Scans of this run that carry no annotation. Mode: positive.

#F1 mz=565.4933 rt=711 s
158.9656:78 226.9524:67 282.3086:30 293.2364:26 294.9387:24 362.9299:100 430.9105:42 491.4052:61 563.4321:24 563.8583:26

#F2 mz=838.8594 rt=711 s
158.9614:25 173.0785:88 176.1223:15 226.9506:100 294.9428:15 362.9217:20 430.9168:45 566.8893:29 685.4327:15 702.8670:26

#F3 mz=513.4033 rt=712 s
175.0385:50 191.1840:56 226.9495:100 229.1493:54 254.2761:50 443.7822:50 472.7993:49 510.2820:51 510.5644:53 511.5617:78

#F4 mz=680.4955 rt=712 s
439.2029:40 495.2663:83 496.2703:25 551.3281:46 552.3334:19 607.3865:19 608.3912:20 663.4531:100 664.4572:41 665.4490:13

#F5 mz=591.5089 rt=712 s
108.0822:35 189.0901:44 226.9463:41 471.2555:35 475.4087:40 517.4258:100 525.2874:88 589.3666:56 589.4001:57 589.7437:36

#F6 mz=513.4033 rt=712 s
203.1033:68 226.9555:100 245.0568:69 259.1703:71 278.2178:73 362.9305:85 434.3662:76 473.3791:72 510.5604:86 511.5711:73

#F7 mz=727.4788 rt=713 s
685.4355:100 686.4381:45 687.4400:10

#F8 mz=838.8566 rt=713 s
173.0793:100 226.9521:88 265.9613:29 362.9242:30 430.9115:19 566.8856:21 634.8745:19 685.4443:18 702.8572:23 771.4919:26

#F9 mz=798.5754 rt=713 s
121.0922:18 136.1115:100 137.1140:35 195.0916:13 226.9518:35 265.9613:15 592.8214:16 727.4515:14 795.5340:13 796.5361:13

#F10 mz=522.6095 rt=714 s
270.3173:59 271.3221:60 320.8640:100 456.3192:48 464.5076:54 484.3693:65 511.4748:47 519.3165:53 519.3706:86 520.4053:55

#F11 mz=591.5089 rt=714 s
455.3083:34 517.4246:100 518.4303:37 519.4209:35 525.2897:48 573.4886:30 589.3991:54 589.4333:33 589.4780:24 589.5277:27

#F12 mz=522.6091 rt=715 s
136.1129:22 254.2794:27 270.3148:100 271.3188:27 282.3134:34 340.3640:21 477.5424:21 482.3600:23 492.2971:21 520.5757:51

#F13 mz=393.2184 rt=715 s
90.9785:46 107.9669:46 122.1007:60 226.9502:100 309.0878:51 319.1858:48 390.2670:48 391.1929:94 391.2569:51 391.3351:53

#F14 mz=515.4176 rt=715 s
203.1045:100 205.1203:10 221.1141:16 226.9542:17 244.9644:10 303.2716:23 331.1060:10 476.3125:9 513.3928:33 513.4620:10

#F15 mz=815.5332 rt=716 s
150.1278:100 151.1316:22 226.9522:34 535.2758:19 536.2758:19 751.1376:18 811.7709:18 813.4742:17 813.5766:20 813.7150:18

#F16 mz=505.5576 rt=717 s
226.2593:30 254.2847:59 255.2860:64 281.2982:32 282.3141:39 437.2372:100 437.3395:33 450.2757:29 503.2899:42 503.3607:46

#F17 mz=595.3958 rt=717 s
216.1890:27 226.9532:36 227.1960:26 254.2840:26 283.1833:24 525.2900:100 526.2889:30 592.8974:26 593.4346:24 593.4744:27

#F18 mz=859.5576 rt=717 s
226.9523:22 227.0310:11 318.9651:13 352.8938:11 441.3014:12 753.4678:12 855.6733:13 857.5936:18 857.6810:20 859.5447:100

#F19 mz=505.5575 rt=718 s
254.2849:58 282.3133:20 437.2402:36 437.3307:34 438.2369:16 441.3102:48 459.2538:16 461.3763:21 503.2818:31 503.4058:100

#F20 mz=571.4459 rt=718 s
122.0964:16 123.0393:14 157.0890:12 369.8906:15 431.2791:18 437.3345:16 568.4293:14 568.6296:13 569.3163:100 569.4820:24

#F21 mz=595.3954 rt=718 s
226.9511:42 239.1283:28 430.9103:30 538.5929:36 540.6116:30 562.3605:36 580.4654:28 592.4735:31 592.4938:47 593.4998:100

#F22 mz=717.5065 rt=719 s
211.0627:27 226.9532:19 230.0457:17 295.1536:16 393.2614:20 649.4990:100 650.5098:41 671.4879:29 715.4271:20 715.5052:20

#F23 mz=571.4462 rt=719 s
158.9598:13 303.2695:10 319.2210:11 401.3695:9 437.2352:10 568.4081:14 569.3163:100 569.3697:13 569.4075:22 569.4859:36

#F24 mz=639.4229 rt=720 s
158.9648:63 202.1425:52 265.9650:53 280.1968:53 283.2665:59 430.9187:60 569.3124:100 575.4692:55 597.4821:71 637.4724:64

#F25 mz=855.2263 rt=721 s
226.9525:60 267.9992:43 355.0706:100 356.0714:40 371.1014:46 372.0992:58 373.0971:50 446.1242:39 852.2637:35 852.6315:39

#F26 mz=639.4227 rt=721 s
149.8361:70 171.0594:60 229.1553:66 278.2180:94 283.2619:79 569.3190:100 570.3226:67 597.4896:65 637.2924:75 637.3879:71

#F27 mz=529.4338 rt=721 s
158.9672:40 226.9521:100 247.0924:43 299.1581:43 323.6551:43 393.2692:43 417.2719:47 523.8438:45 526.2973:44 527.2829:69

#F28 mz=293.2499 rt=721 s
142.1224:15 143.1304:12 158.9640:33 159.9788:12 160.1341:100 207.1871:12 226.9529:41 273.2143:28 291.1359:11 291.1940:11

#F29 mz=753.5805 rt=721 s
205.0833:100 226.9543:55 497.3232:37 499.3414:44 549.4835:25 550.4917:30 683.4224:26 684.4539:32 751.4877:38 751.5248:29

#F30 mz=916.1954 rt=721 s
187.1469:74 223.0618:81 226.9431:79 226.9705:75 239.0937:72 265.9583:80 495.5657:100 537.9063:72 913.1813:89 913.6323:89

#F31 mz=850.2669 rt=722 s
281.0511:76 299.0590:73 301.0611:53 355.0710:90 356.0695:80 357.0697:46 371.1021:100 372.1023:75 445.1188:93 446.1223:78

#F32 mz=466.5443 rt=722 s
133.0856:45 155.1019:51 214.2237:46 265.9604:52 271.3139:50 275.1132:53 351.1417:47 463.7737:82 464.3057:100 464.3913:46

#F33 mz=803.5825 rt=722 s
158.9677:49 226.9519:100 425.2159:35 430.9173:34 535.3272:34 536.3299:34 547.3999:38 693.4555:63 694.4573:62 801.4681:41

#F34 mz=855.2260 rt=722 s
223.0597:41 226.9517:61 355.0682:51 356.0735:100 357.0678:43 371.0998:91 373.1043:38 430.9156:50 505.1134:43 853.5932:51

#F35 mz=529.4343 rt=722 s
158.9636:48 210.1020:44 226.9523:58 325.0581:51 395.2333:57 414.3221:51 455.3067:60 526.2916:100 527.2905:52 527.4160:61

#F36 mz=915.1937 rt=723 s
226.9514:44 341.0220:34 356.0694:55 357.0645:35 494.5677:100 496.5706:35 591.2583:33 616.4317:36 912.8489:38 913.6516:38

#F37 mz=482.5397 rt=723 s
226.2516:31 232.1355:21 259.1163:21 265.9692:29 271.1568:20 441.2994:78 442.3026:100 445.2301:20 464.5309:28 479.3520:20

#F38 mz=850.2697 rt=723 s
158.9621:45 223.0575:43 226.9510:100 265.9682:45 299.0604:68 355.0698:91 356.0665:97 357.0653:66 371.0999:89 846.6301:48

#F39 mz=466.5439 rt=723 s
155.1119:58 212.0130:60 242.2834:100 344.9753:55 381.1577:56 463.2769:97 463.3076:70 463.7741:89 464.2803:67 464.5185:64

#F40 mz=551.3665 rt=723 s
254.2852:86 268.2924:44 271.1634:39 472.9253:39 481.2664:100 482.2650:43 487.4113:44 509.3674:54 548.5770:47 549.4904:65

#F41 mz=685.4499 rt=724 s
147.1396:8 173.0800:7 219.1040:7 331.1812:7 367.2458:7 459.3484:8 546.4001:8 682.4734:8 683.3590:10 683.4349:100

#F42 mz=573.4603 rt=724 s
226.9526:11 293.1378:16 304.2708:12 319.2238:27 370.8892:13 549.9739:14 570.3185:28 570.4910:22 571.3170:30 571.4305:100

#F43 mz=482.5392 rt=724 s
208.1135:28 209.0361:23 217.0673:25 226.2611:24 254.2872:59 258.2296:24 413.2750:25 441.2914:100 442.2951:50 480.5457:35

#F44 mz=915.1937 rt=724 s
226.9530:100 355.0680:75 356.0751:59 362.9240:45 494.5712:73 495.5618:46 548.4768:54 649.4979:42 653.1347:46 912.6542:61

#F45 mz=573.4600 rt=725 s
130.1609:8 262.1586:8 263.1293:8 265.1799:9 303.2625:14 319.2221:13 320.2321:14 363.1876:8 571.3190:9 571.4340:100

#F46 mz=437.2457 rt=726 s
252.8786:28 320.8639:42 368.9369:27 371.1538:38 399.3644:39 421.0365:31 434.2831:90 434.3458:27 435.2251:46 435.2982:100

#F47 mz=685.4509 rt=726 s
136.1147:7 226.9494:11 328.9899:8 356.2466:7 362.9247:16 396.2227:7 614.3331:7 682.6078:9 683.4323:100 683.5411:9

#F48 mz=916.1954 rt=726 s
158.9654:77 200.9529:61 257.1050:100 429.0800:65 430.9167:95 475.3298:68 519.3640:63 522.6420:72 815.0701:67 913.2207:75

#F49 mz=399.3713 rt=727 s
97.0640:73 109.0623:100 110.0650:44 121.0667:36 129.9838:40 161.1321:41 163.1152:42 163.1549:31 265.9629:44 397.4261:41

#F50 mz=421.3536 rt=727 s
129.9860:31 133.0671:37 174.1337:30 247.0201:34 270.9794:30 321.2819:32 337.1202:34 419.1490:53 419.2405:36 419.2769:100

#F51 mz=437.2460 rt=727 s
129.9838:76 252.8783:67 309.3349:73 320.8633:100 352.1078:64 421.3340:89 422.3805:80 434.2867:86 434.3215:94 435.2832:84

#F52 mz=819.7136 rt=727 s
226.9522:9 421.3425:100 422.3452:32 423.3427:9 439.3506:21 440.3587:14 715.4619:7 815.5107:7 816.5203:9 817.5123:15

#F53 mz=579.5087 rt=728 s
251.1697:33 254.2857:63 282.3187:60 464.4122:31 492.5472:35 505.4250:100 576.3800:35 576.8845:33 577.4036:46 577.4663:50

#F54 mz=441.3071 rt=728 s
97.0656:29 172.9858:32 185.1108:30 262.1395:32 275.1035:46 375.2212:43 399.3610:100 421.3445:41 438.2363:86 439.3513:45

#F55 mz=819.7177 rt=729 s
226.9520:19 362.9491:11 407.1071:11 421.3443:100 422.3507:52 439.3536:40 815.5154:22 816.5162:21 817.5211:30 817.5881:11

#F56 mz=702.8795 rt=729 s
158.9636:21 226.9509:100 227.9543:14 362.9251:12 430.9173:72 498.9022:20 566.8887:17 633.4897:14 699.4885:13 700.6003:15

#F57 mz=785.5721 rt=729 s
226.9475:82 303.1231:66 375.1444:82 387.2124:56 403.2096:56 499.3410:100 515.3344:75 572.3599:60 599.4225:70 683.4614:57

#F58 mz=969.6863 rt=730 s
181.0474:54 226.9523:100 485.3203:44 584.3793:41 613.4062:49 645.4345:59 646.4382:47 669.4340:92 689.2694:52 967.5707:40

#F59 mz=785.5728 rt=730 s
205.0832:54 226.9500:100 319.1131:37 377.2621:44 387.2107:48 515.3350:53 571.3553:58 585.4114:36 599.4206:50 683.4515:53

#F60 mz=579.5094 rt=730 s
254.2819:33 282.3124:43 307.2529:24 379.3128:22 470.3665:25 492.5504:36 505.4245:100 506.4289:49 577.3976:47 577.5331:24

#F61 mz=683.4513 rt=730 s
191.0878:59 199.0954:67 209.0373:60 226.9496:100 265.9626:66 312.9932:67 595.4415:67 679.4525:70 680.5635:94 681.4778:75

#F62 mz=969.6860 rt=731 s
226.9499:74 362.9237:64 475.2640:52 501.3557:61 645.4287:100 646.4391:57 669.4297:83 771.5406:59 811.5665:52 967.7145:49

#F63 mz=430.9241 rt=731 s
97.1045:6 104.0509:5 149.0233:6 158.9649:14 177.1111:5 226.9512:100 227.9547:8 365.2531:5 429.2685:8 429.3139:15

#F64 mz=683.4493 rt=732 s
128.0623:69 226.9461:95 412.1649:72 475.3434:72 613.3398:100 614.3444:72 680.5413:95 681.4772:75 681.5114:99 681.5640:80

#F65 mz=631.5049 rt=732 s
158.9646:42 226.9508:55 362.9266:100 430.9117:48 546.4241:21 566.8830:20 628.4603:21 629.3695:18 629.4208:21 629.5344:21

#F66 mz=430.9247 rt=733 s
158.9619:32 226.9515:100 227.9562:9 233.1607:12 294.9360:13 352.2940:7 428.2710:7 429.1678:15 429.2332:14 429.3142:20

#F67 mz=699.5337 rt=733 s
158.9639:48 226.9494:100 430.9143:66 498.8979:20 566.8890:30 569.4103:24 611.4232:38 612.4322:20 633.5010:19 681.4955:19

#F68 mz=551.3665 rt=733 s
195.1191:42 254.2812:24 425.1985:22 481.2563:100 508.5383:21 509.5488:28 548.5831:21 549.4532:25 549.5323:29 549.6128:26

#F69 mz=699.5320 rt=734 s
158.9638:33 226.9498:100 227.9575:17 430.9155:57 498.9000:29 529.3853:24 570.4200:24 611.4249:19 612.4290:17 697.4260:18

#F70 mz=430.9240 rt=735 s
158.9643:19 226.9516:100 311.2935:7 362.9279:5 415.2516:6 428.3617:5 429.2436:6 429.3136:10

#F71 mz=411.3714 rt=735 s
97.0642:100 110.0711:92 111.0378:53 111.0730:52 137.0592:52 139.1501:54 173.1344:63 328.2748:59 393.3551:54 409.1844:62

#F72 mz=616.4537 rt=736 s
134.0974:25 166.0666:31 224.1038:25 227.1528:24 560.3582:30 613.3422:100 613.4476:30 613.8336:24 614.3388:78 614.4448:22

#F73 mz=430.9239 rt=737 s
158.9628:24 177.1142:7 217.1079:6 226.9507:100 294.9478:13 311.2883:9 360.1783:7 388.1509:7 429.2819:9 429.3122:22

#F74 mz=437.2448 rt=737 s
167.9887:41 170.1208:38 211.2569:42 366.1703:41 371.1642:45 409.2168:38 434.2896:78 434.3504:98 435.2146:70 435.2983:100

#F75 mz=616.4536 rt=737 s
107.0481:35 137.1520:27 158.9695:35 166.0708:27 582.4156:29 585.3681:28 613.3398:100 614.3356:66 614.4271:28 614.4606:48

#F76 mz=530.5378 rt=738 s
173.0812:30 237.1709:33 253.1068:100 254.1076:30 256.9611:32 319.1309:27 405.1049:28 487.4233:28 499.3047:29 528.5566:28

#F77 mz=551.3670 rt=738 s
226.9474:58 254.2826:71 255.3017:37 298.3452:39 308.3136:46 481.2618:92 482.2671:48 485.3254:41 508.5428:100 509.5446:48

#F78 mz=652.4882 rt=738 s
165.0564:53 174.0879:70 226.9521:93 249.2305:46 362.9297:96 447.9027:68 481.2666:47 565.4307:48 649.4585:100 650.4716:95

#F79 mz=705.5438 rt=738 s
158.9619:36 169.0470:18 226.9509:87 294.9366:26 362.9301:17 430.9104:74 437.2892:100 438.2908:61 498.8969:23 703.5125:16

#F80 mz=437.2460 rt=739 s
127.1477:42 164.0327:43 301.1753:38 352.2802:37 371.1557:64 374.2601:68 434.2846:100 434.3450:43 435.2174:48 435.2913:62

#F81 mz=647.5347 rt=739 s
177.1224:28 234.1196:36 235.1287:86 263.1617:43 319.2303:39 337.2404:25 405.2928:27 447.9120:25 644.4861:29 645.4977:100

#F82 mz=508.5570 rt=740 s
254.2853:8 256.2635:21 265.9675:5 284.2950:13 303.2724:5 437.2312:5 441.2968:11 505.4226:6 505.5435:100 506.5475:76

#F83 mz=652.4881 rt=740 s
149.9869:50 158.9628:50 174.0838:56 226.9538:71 231.1051:42 236.1335:48 243.9434:43 366.3035:42 447.9055:57 649.4583:100

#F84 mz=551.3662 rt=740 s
130.1584:38 254.3006:24 282.3187:30 464.5206:45 481.2603:86 482.5353:30 508.5441:100 509.3870:27 509.5460:54 549.4364:45

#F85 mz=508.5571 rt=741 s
237.1095:7 254.2813:7 256.2639:8 284.2945:12 303.2661:6 437.2371:8 441.2948:8 505.5451:100 506.3532:5 506.5482:52

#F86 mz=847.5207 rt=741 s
226.9488:56 243.9392:51 447.2088:36 561.2870:100 562.2860:83 578.2919:43 773.4268:74 774.4326:45 844.4974:42 844.6919:49

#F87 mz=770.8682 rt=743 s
158.9634:33 226.9509:100 362.9260:35 430.9150:54 498.9056:34 566.8875:35 634.8784:29 767.5661:22 768.1472:29 768.5625:37

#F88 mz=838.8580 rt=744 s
158.9638:29 226.9513:100 362.9255:29 430.9171:27 498.9015:16 566.8885:38 702.8666:38 703.8745:13 770.8560:15 771.4895:14

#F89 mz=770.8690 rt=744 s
158.9642:100 226.9519:88 294.9405:25 362.9233:52 430.9154:32 498.9014:65 634.8755:73 699.4852:26 767.1542:30 768.1656:45

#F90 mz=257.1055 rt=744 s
129.0668:84 161.0946:82 170.0771:86 171.1090:100 178.1141:78 189.1644:98 239.1555:86 243.1606:82 255.0259:74 255.0990:82

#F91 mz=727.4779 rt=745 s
277.1439:42 299.1929:47 344.2476:43 657.3704:53 685.4339:100 686.4365:59 687.4330:48 723.5649:46 725.4094:50 725.6693:42

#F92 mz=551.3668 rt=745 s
130.1617:14 199.0927:19 351.0116:15 464.5158:18 481.2617:41 508.5450:100 509.5512:74 548.5851:18 549.3874:18 549.4654:16

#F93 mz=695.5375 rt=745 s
258.1621:51 270.9734:22 299.1646:36 339.1914:59 340.1913:49 613.4428:100 614.4446:43 649.5149:50 650.5065:28 693.4713:22

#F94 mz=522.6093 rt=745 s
158.9627:55 244.1015:61 264.1833:38 270.3165:76 271.3234:47 282.3165:36 453.7661:39 464.5179:35 519.3105:41 520.5834:100

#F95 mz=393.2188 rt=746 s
158.9614:53 189.0934:45 226.9569:56 231.0849:55 257.0737:99 327.1631:47 390.2484:54 390.2642:47 391.2727:100 391.3150:48

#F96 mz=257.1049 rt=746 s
47.9332:60 142.1236:68 171.0936:67 213.1449:92 239.1496:82 242.0574:85 255.0643:70 255.1911:100 255.2980:43

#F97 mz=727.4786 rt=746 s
122.1006:22 131.0869:22 150.1337:22 181.0880:24 524.8354:22 638.4448:31 657.3605:26 685.4331:100 686.4476:40 725.6782:32

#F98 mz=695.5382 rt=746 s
226.9516:57 299.1609:89 300.1687:53 339.1931:100 340.1940:52 613.4466:94 614.4481:64 649.5192:58 650.5314:56 693.4651:100

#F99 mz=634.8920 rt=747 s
158.9645:56 159.9702:15 226.9522:100 227.9627:14 294.9423:12 362.9255:70 430.9168:51 533.4180:22 631.5331:15 632.4978:13

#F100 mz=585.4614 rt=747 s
158.9675:24 176.0672:23 215.8467:24 226.9489:100 270.1259:24 362.9277:35 582.4343:27 582.6276:31 583.3444:32 583.4286:34

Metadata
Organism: Cyanobacteria
Mass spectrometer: maXis
Study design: A library of chromatographic fractions from cyanobacteria collections was profiled by LC-MS/MS for molecular networking and natural product discovery. Runs are plate-well fractions plus DMSO and solvent blanks; no treatment comparison is designed.
Preparation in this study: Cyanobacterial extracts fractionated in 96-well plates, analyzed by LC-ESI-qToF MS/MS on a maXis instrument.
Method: LC-ESI-qToF MS/MS, maXis
Title: Cyanobacteria
Accession: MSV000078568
